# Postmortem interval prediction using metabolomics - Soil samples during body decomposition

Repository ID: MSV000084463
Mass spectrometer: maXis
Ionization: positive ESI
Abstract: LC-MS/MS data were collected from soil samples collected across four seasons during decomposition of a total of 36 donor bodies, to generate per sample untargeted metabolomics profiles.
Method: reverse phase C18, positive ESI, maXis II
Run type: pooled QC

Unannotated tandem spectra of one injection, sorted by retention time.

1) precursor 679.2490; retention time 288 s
Top: m/z 365.1342
High: m/z 337.1029, 366.1372
Mid: m/z 338.1060, 367.1483
Low: m/z 365.0632

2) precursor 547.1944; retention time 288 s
Top: m/z 337.1041
High: m/z 338.1073
Mid: m/z 233.0805
Low: m/z 205.0441, 253.1409, 339.1184

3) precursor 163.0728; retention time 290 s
Top: m/z 105.0354

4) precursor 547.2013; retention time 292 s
Top: m/z 337.1031
Mid: m/z 233.0726, 338.0993
Low: m/z 337.0483

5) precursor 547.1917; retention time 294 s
Top: m/z 337.1031
High: m/z 233.0811
Mid: m/z 234.0795, 337.0531, 338.1074
Low: m/z 339.0858

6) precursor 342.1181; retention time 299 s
Top: m/z 163.0756, 268.0974
High: m/z 105.0345
Mid: m/z 163.0353, 164.0592, 259.9556, 269.0982, 319.0983, 334.0850, 334.1209

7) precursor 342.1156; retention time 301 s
Top: m/z 163.0769
High: m/z 268.0959
Mid: m/z 105.0309, 163.0304, 164.0801, 167.0715, 212.1040, 276.0923, 340.1013, 340.1239

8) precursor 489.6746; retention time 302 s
Top: m/z 268.0957
High: m/z 280.0631, 316.0789, 334.0905
Mid: m/z 240.0578, 269.0941, 276.0840, 286.1035, 298.0810, 342.1098

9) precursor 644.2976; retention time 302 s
Top: m/z 268.0981, 314.1389, 336.1185
Mid: m/z 268.0481, 269.0920, 286.1023, 315.1267, 334.0840
Low: m/z 150.0683, 337.1328

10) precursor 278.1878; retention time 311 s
Top: m/z 278.1887
High: m/z 191.0818, 233.1268, 254.9346
Mid: m/z 108.0493, 155.0759, 179.0816, 203.0549, 243.0228, 276.1918

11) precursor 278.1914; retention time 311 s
Top: m/z 80.9494, 91.0547, 105.0727, 155.0544, 207.1878, 218.0778, 218.1107, 261.1292
High: m/z 191.0865, 195.0890

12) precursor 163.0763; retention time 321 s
Top: m/z 163.0734
High: m/z 105.0335

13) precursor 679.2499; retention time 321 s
Top: m/z 337.1064, 365.1349
High: m/z 366.1382
Mid: m/z 336.1205, 338.1077
Low: m/z 338.0694, 367.1477

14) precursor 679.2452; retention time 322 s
Top: m/z 365.1330
High: m/z 337.1042, 366.1367
Mid: m/z 336.1171, 338.1120
Low: m/z 336.0870, 339.1156, 367.1449

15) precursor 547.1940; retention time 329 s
Top: m/z 337.1036
Mid: m/z 233.0709, 338.0885, 338.1105
Low: m/z 234.0738, 261.1122, 337.0158, 339.0976

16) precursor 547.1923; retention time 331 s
Top: m/z 337.1050
High: m/z 338.1068
Mid: m/z 233.0802, 336.1078, 339.1140
Low: m/z 234.0819, 339.0780

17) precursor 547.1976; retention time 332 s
Top: m/z 337.1026
High: m/z 338.1073
Mid: m/z 233.0788, 234.0850, 337.0561
Low: m/z 233.0298

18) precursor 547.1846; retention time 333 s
Top: m/z 337.1033
High: m/z 338.1058
Mid: m/z 233.0766, 336.1013, 336.9720, 339.1125
Low: m/z 231.1210, 337.0059, 338.0191, 338.0609

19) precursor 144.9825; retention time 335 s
Top: m/z 121.9642, 144.9803
Mid: m/z 105.0339, 121.9922, 122.0224

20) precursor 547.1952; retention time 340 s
Top: m/z 337.1053
High: m/z 338.1081
Mid: m/z 233.0762, 545.3468
Low: m/z 105.0182, 234.0708, 336.1287, 337.0137, 339.1162, 420.9499

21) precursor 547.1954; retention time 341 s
Top: m/z 337.1031
High: m/z 338.1108
Mid: m/z 233.0802, 234.0816, 336.1245, 339.1137
Low: m/z 233.0522, 337.0114, 338.0691

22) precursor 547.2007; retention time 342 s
Top: m/z 337.1062
High: m/z 338.1164
Mid: m/z 233.0750, 337.0389, 338.0707
Low: m/z 336.1237, 336.9944

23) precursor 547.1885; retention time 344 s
Top: m/z 337.1020
Mid: m/z 233.0760, 337.0270, 338.1080
Low: m/z 233.0421, 337.0035, 339.1151

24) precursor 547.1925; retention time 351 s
Top: m/z 337.1059
High: m/z 338.1076
Mid: m/z 233.0823, 234.0840, 337.0409, 338.0544, 339.1048
Low: m/z 233.1132, 336.0847, 365.1228

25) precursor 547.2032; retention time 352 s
Top: m/z 337.1048
High: m/z 338.1106
Mid: m/z 233.0814
Low: m/z 337.0075

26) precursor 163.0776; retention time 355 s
Top: m/z 163.0789
High: m/z 105.0278
Mid: m/z 100.9790

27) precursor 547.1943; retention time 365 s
Top: m/z 337.1035
High: m/z 338.1009
Mid: m/z 233.0782, 339.1092
Low: m/z 336.1190

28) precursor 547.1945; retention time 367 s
Top: m/z 337.1075
High: m/z 338.1095
Mid: m/z 233.0832, 234.0788, 338.0490
Low: m/z 231.0649, 233.0016, 261.1170, 320.8899, 389.4489

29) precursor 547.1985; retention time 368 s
Top: m/z 337.1025
High: m/z 233.0773, 338.1084
Mid: m/z 337.0217, 339.1070
Low: m/z 115.9606, 234.0874, 338.2288, 341.3531, 344.2220

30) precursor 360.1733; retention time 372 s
Top: m/z 163.0748
High: m/z 164.0808
Mid: m/z 105.0340, 163.0427, 203.0710, 266.2348, 273.0319, 332.9769, 337.2076, 343.1582
